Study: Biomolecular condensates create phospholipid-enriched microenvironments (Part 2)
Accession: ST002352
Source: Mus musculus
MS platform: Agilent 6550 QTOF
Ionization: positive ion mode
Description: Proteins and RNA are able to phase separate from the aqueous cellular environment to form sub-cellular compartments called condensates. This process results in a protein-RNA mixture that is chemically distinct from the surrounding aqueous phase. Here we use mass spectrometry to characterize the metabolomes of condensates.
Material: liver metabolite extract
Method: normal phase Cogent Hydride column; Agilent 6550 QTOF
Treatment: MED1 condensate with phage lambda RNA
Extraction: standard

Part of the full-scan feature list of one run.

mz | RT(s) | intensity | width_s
544.3 | 638 | 1.5e5 | 8
371.1 | 638 | 1.3e5 | 42
426.4 | 638 | 3.9e4 | 5
235.1 | 639 | 2.1e5 | 15
180.1 | 639 | 9.0e4 | 7
602.3 | 639 | 3.9e4 | 4
524.4 | 640 | 3.1e5 | 9
198.1 | 640 | 7.7e4 | 6
274.3 | 641 | 8.4e4 | 11
234.1 | 642 | 2.7e5 | 9
522.4 | 642 | 1.3e5 | 8
230.1 | 643 | 4.7e5 | 8
520.3 | 646 | 1.1e5 | 10
496.3 | 649 | 2.0e5 | 9
624.1 | 651 | 5.0e4 | 13
916.2 | 651 | 4.4e4 | 13
116.1 | 652 | 9.3e4 | 9
296.1 | 655 | 8.9e4 | 66
274.3 | 656 | 4.5e4 | 4
160.1 | 658 | 4.5e5 | 66
293.1 | 661 | 2.4e7 | 72
623.1 | 666 | 3.6e5 | 7
915.2 | 666 | 1.7e5 | 7
331.0 | 667 | 1.4e5 | 22
857.2 | 667 | 8.4e4 | 6
235.1 | 668 | 8.1e6 | 8
217.1 | 668 | 5.6e4 | 11
185.2 | 670 | 4.5e4 | 7
132.1 | 673 | 1.6e6 | 8
139.1 | 675 | 8.7e4 | 13
348.1 | 676 | 7.7e5 | 9
233.1 | 676 | 5.6e4 | 17
141.1 | 676 | 4.6e4 | 5
235.2 | 677 | 3.9e5 | 11
189.1 | 677 | 2.1e5 | 18
171.1 | 677 | 8.9e4 | 10
254.2 | 677 | 7.4e4 | 9
143.1 | 678 | 7.0e4 | 17
307.1 | 679 | 2.3e6 | 13
104.1 | 679 | 3.0e5 | 7
292.1 | 679 | 2.6e5 | 17
315.1 | 679 | 1.1e5 | 19
125.1 | 681 | 4.9e4 | 7
173.1 | 681 | 4.9e4 | 19
249.1 | 682 | 5.9e5 | 6
240.2 | 683 | 8.6e4 | 9
187.1 | 684 | 1.9e6 | 10
210.1 | 684 | 2.4e5 | 7
366.2 | 685 | 8.0e4 | 6
157.1 | 685 | 5.1e4 | 9
125.1 | 686 | 1.4e5 | 8
369.1 | 687 | 5.5e4 | 11
199.0 | 687 | 5.3e4 | 7
226.2 | 688 | 1.9e5 | 10
246.1 | 688 | 9.4e4 | 6
201.1 | 688 | 4.6e4 | 9
122.1 | 691 | 3.6e5 | 11
613.2 | 691 | 1.5e5 | 17
60.1 | 693 | 3.2e5 | 16
672.2 | 693 | 1.5e5 | 9
288.2 | 693 | 8.1e4 | 9
352.1 | 694 | 1.4e6 | 16
762.3 | 694 | 3.3e5 | 10
138.1 | 694 | 2.5e5 | 6
1172.5 | 694 | 8.5e4 | 10
1113.5 | 695 | 1.1e5 | 14
177.1 | 697 | 1.2e6 | 6
143.1 | 697 | 7.2e4 | 8
260.2 | 698 | 1.1e5 | 5
235.2 | 698 | 7.6e4 | 7
124.1 | 699 | 1.7e5 | 5
111.1 | 699 | 1.6e5 | 7
190.2 | 699 | 1.3e5 | 5
216.1 | 699 | 6.5e4 | 7
428.0 | 699 | 4.6e4 | 9
102.1 | 700 | 1.9e5 | 6
139.1 | 700 | 5.4e4 | 10
97.1 | 701 | 4.7e4 | 6
122.1 | 703 | 1.2e5 | 8
118.1 | 704 | 1.5e7 | 14
176.1 | 704 | 2.3e6 | 12
315.1 | 704 | 3.9e5 | 11
351.2 | 707 | 1.0e6 | 115
202.2 | 711 | 5.2e4 | 5
337.9 | 712 | 4.8e4 | 9
191.1 | 714 | 1.4e5 | 8
623.1 | 715 | 4.0e4 | 118
59.1 | 716 | 2.6e5 | 122
367.1 | 718 | 2.2e5 | 76
115.1 | 718 | 4.0e4 | 8
277.1 | 719 | 7.8e4 | 7
294.2 | 719 | 7.1e4 | 4
205.1 | 721 | 6.7e4 | 7
158.1 | 723 | 5.3e5 | 11
146.1 | 723 | 6.5e4 | 8
216.2 | 723 | 4.8e4 | 11
144.1 | 726 | 1.5e6 | 11
202.2 | 726 | 1.4e5 | 10
156.1 | 726 | 1.4e5 | 8
260.2 | 727 | 6.9e5 | 9
